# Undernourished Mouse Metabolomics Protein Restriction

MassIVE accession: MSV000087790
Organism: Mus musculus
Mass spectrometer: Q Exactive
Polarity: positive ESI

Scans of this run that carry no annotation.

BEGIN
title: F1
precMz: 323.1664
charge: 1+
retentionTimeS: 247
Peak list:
'182.085' '807'
'164.074' '999'
'136.078' '552'
'124.078' '370'
END

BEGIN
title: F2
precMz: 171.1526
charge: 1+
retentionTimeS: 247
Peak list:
'171.152' '787'
'153.094' '47'
'148.980' '111'
'130.969' '75'
'125.098' '168'
'111.082' '271'
'111.046' '44'
'107.088' '80'
'100.114' '41'
'93.072' '109'
'89.942' '81'
'89.073' '890'
'83.087' '316'
'72.046' '999'
'69.071' '135'
'55.056' '305'
END

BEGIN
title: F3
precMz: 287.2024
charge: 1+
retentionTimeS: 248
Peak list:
'242.143' '999'
'224.132' '232'
'196.137' '116'
'185.121' '43'
'167.110' '366'
'156.014' '147'
'149.099' '478'
'139.115' '84'
'131.088' '141'
'125.098' '118'
'123.119' '138'
'121.103' '213'
'110.062' '49'
'109.067' '207'
'108.047' '150'
'107.088' '245'
'105.072' '79'
'95.087' '51'
'93.072' '153'
'92.051' '108'
'81.071' '200'
'79.055' '81'
'76.041' '333'
'71.051' '44'
'67.056' '63'
'55.056' '58'
END

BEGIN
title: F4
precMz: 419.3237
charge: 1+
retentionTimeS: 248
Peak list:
'149.026' '792'
'127.151' '78'
'86.098' '43'
'85.103' '516'
'71.087' '999'
'57.071' '462'
END

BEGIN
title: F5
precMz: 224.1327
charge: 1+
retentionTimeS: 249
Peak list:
'224.132' '999'
'200.977' '34'
'165.058' '390'
'155.978' '40'
'149.099' '38'
'121.103' '48'
'121.067' '279'
'119.051' '78'
'113.966' '44'
'107.087' '49'
'103.056' '36'
'95.051' '45'
'93.072' '754'
'91.056' '217'
'79.056' '273'
'60.082' '73'
'58.066' '131'
END

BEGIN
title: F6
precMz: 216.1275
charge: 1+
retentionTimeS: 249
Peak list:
'216.127' '200'
'198.116' '87'
'159.105' '63'
'141.093' '60'
'123.082' '49'
'99.082' '999'
'95.087' '163'
'93.072' '43'
'81.071' '436'
'76.041' '163'
'55.056' '41'
END

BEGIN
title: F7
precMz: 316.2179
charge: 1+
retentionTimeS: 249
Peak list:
'316.217' '787'
'257.143' '49'
'203.132' '53'
'139.114' '53'
'121.104' '48'
'109.103' '61'
'99.082' '867'
'95.087' '52'
'86.098' '60'
'85.030' '87'
'81.071' '999'
'79.056' '61'
'60.082' '80'
END

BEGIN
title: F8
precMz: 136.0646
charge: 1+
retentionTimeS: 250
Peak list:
'136.064' '999'
'119.051' '32'
'119.038' '53'
'118.067' '156'
'94.067' '12'
'91.056' '229'
END

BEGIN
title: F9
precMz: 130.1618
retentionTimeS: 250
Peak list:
'130.161' '999'
'88.114' '595'
'87.006' '127'
'85.066' '29'
'84.082' '74'
'84.046' '60'
'78.000' '25'
'74.098' '80'
'74.025' '148'
'57.071' '52'
END

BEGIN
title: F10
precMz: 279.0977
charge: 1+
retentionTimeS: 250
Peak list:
'279.097' '999'
'219.061' '312'
'206.121' '65'
'204.047' '252'
'201.050' '203'
'173.054' '36'
'156.014' '112'
'149.026' '875'
'124.089' '243'
'123.119' '74'
'120.083' '62'
'108.046' '153'
'105.072' '47'
'92.051' '147'
'91.056' '39'
'81.071' '65'
'65.040' '44'
'57.071' '50'
END

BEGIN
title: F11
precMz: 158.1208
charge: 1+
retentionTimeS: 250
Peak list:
'158.120' '172'
'153.959' '48'
'146.964' '66'
'135.948' '55'
'130.125' '77'
'130.067' '55'
'128.953' '185'
'112.114' '999'
'102.057' '227'
'90.949' '53'
'86.098' '460'
'72.938' '118'
'70.066' '104'
'69.071' '170'
'56.051' '515'
'55.936' '213'
END

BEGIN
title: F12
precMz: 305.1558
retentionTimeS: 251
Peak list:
'182.085' '169'
'170.084' '61'
'164.074' '746'
'152.074' '135'
'136.078' '999'
'130.068' '44'
'124.078' '91'
'122.062' '43'
'93.072' '43'
END

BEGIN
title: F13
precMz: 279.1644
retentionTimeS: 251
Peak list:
'219.061' '355'
'204.047' '326'
'201.050' '226'
'173.054' '50'
'156.014' '129'
'149.026' '999'
'124.089' '256'
'120.083' '60'
'108.046' '200'
'92.051' '158'
'57.071' '52'
END

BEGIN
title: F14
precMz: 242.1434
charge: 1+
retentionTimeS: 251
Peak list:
'242.143' '278'
'224.133' '107'
'196.137' '92'
'185.121' '184'
'167.110' '437'
'149.099' '999'
'139.114' '139'
'131.088' '435'
'128.073' '64'
'125.098' '214'
'123.119' '229'
'121.104' '451'
'109.067' '437'
'107.088' '988'
'105.072' '185'
'97.103' '57'
'97.066' '97'
'95.087' '64'
'93.072' '500'
'91.056' '161'
'81.071' '569'
'79.056' '540'
'76.041' '382'
'71.050' '78'
'69.071' '59'
'67.056' '88'
'55.056' '113'
'55.019' '92'
END

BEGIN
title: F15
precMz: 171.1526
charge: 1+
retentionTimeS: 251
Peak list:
'171.152' '940'
'153.093' '48'
'148.980' '155'
'130.969' '84'
'125.098' '189'
'111.082' '343'
'107.953' '49'
'107.088' '103'
'93.072' '122'
'89.942' '65'
'89.073' '971'
'86.098' '41'
'83.087' '412'
'72.046' '999'
'69.071' '82'
'55.055' '360'
END

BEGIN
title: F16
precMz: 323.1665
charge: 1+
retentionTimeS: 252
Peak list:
'182.084' '799'
'164.074' '999'
'138.094' '43'
'136.078' '602'
'124.078' '389'
'91.056' '44'
END

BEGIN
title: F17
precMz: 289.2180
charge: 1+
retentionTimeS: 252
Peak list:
'265.197' '48'
'244.158' '87'
'240.958' '41'
'226.148' '999'
'180.141' '132'
'177.036' '45'
'169.126' '84'
'151.115' '104'
'143.825' '40'
'123.119' '143'
'109.103' '637'
'85.066' '58'
'81.071' '157'
'76.041' '319'
'69.071' '93'
'67.056' '123'
END

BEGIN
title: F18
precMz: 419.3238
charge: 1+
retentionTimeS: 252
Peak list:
'327.128' '55'
'149.026' '873'
'127.150' '67'
'85.103' '576'
'71.087' '999'
'57.071' '563'
END

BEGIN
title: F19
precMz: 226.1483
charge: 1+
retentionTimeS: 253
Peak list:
'226.147' '180'
'180.141' '116'
'170.084' '63'
'158.084' '51'
'151.114' '72'
'123.119' '279'
'112.078' '42'
'109.103' '999'
'107.087' '64'
'81.071' '235'
'76.041' '338'
'69.071' '118'
'67.056' '219'
END

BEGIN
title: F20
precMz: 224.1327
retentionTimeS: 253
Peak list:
'224.132' '999'
'200.976' '50'
'177.960' '32'
'165.058' '412'
'159.972' '29'
'155.977' '51'
'149.099' '36'
'126.024' '53'
'121.103' '50'
'121.067' '232'
'119.051' '80'
'113.966' '48'
'105.047' '46'
'103.056' '33'
'95.051' '63'
'93.072' '713'
'91.056' '176'
'79.056' '262'
'77.040' '35'
'76.041' '32'
'71.050' '41'
'60.082' '99'
'58.066' '136'
END

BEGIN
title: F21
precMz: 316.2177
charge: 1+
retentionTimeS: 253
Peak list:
'316.217' '978'
'260.199' '45'
'257.143' '68'
'203.132' '99'
'144.105' '42'
'140.117' '50'
'139.114' '43'
'116.073' '229'
'99.082' '986'
'93.072' '59'
'85.030' '78'
'81.071' '999'
'69.071' '59'
'67.055' '43'
'60.082' '71'
END

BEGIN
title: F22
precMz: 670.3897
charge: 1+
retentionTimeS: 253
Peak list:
'510.300' '117'
'442.271' '135'
'397.215' '189'
'282.185' '118'
'229.122' '69'
'201.126' '131'
'169.100' '452'
'161.095' '65'
'141.105' '311'
'139.121' '50'
'86.098' '307'
'70.066' '999'
END

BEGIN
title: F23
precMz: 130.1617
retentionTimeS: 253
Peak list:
'130.161' '999'
'88.114' '563'
'87.006' '116'
'85.066' '31'
'84.082' '64'
'84.046' '51'
'74.098' '72'
'74.025' '160'
'57.071' '73'
END

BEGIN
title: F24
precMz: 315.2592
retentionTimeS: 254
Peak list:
'287.113' '74'
'269.104' '466'
'268.101' '101'
'259.195' '490'
'242.221' '64'
'234.165' '66'
'213.115' '70'
'203.132' '999'
'185.119' '117'
'167.109' '103'
'157.125' '66'
'149.099' '131'
'143.812' '70'
'139.114' '589'
'131.088' '145'
'121.103' '467'
'111.119' '103'
'97.103' '219'
'97.066' '145'
'95.087' '148'
'93.072' '337'
'83.050' '70'
'81.071' '281'
'79.056' '165'
'69.071' '395'
'67.056' '149'
'57.071' '81'
'55.056' '112'
END

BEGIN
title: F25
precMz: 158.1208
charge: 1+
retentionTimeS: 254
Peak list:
'158.120' '184'
'153.959' '72'
'146.964' '73'
'135.948' '84'
'130.125' '69'
'130.068' '84'
'128.953' '158'
'112.114' '999'
'102.057' '259'
'90.949' '57'
'86.098' '400'
'72.938' '128'
'70.066' '94'
'69.071' '212'
'56.051' '489'
'55.936' '266'
END

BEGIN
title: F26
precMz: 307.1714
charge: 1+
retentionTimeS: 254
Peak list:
'307.170' '81'
'289.160' '47'
'182.084' '261'
'164.074' '999'
'152.073' '132'
'138.094' '372'
'136.078' '573'
'126.094' '59'
'124.078' '82'
END

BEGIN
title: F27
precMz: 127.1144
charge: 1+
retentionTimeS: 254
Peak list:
'127.114' '306'
'109.103' '371'
'81.071' '74'
'67.056' '78'
'57.035' '999'
END

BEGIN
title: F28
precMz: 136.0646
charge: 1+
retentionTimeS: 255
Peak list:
'136.064' '999'
'119.051' '24'
'119.037' '48'
'118.067' '147'
'100.922' '11'
'94.067' '20'
'94.041' '17'
'91.056' '220'
'55.995' '10'
END

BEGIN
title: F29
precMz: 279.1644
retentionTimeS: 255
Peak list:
'219.061' '338'
'204.047' '245'
'201.050' '230'
'173.055' '50'
'165.094' '53'
'156.014' '90'
'149.026' '999'
'124.089' '242'
'121.031' '50'
'120.083' '52'
'108.046' '145'
'92.051' '102'
'86.098' '49'
'57.071' '63'
END

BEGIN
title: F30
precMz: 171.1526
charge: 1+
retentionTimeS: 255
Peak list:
'171.152' '999'
'153.094' '68'
'148.980' '124'
'130.969' '50'
'125.098' '190'
'111.082' '270'
'107.953' '43'
'100.114' '48'
'95.052' '46'
'93.071' '98'
'89.941' '107'
'89.073' '943'
'86.098' '49'
'83.087' '380'
'72.046' '999'
'69.071' '53'
'55.056' '342'
END
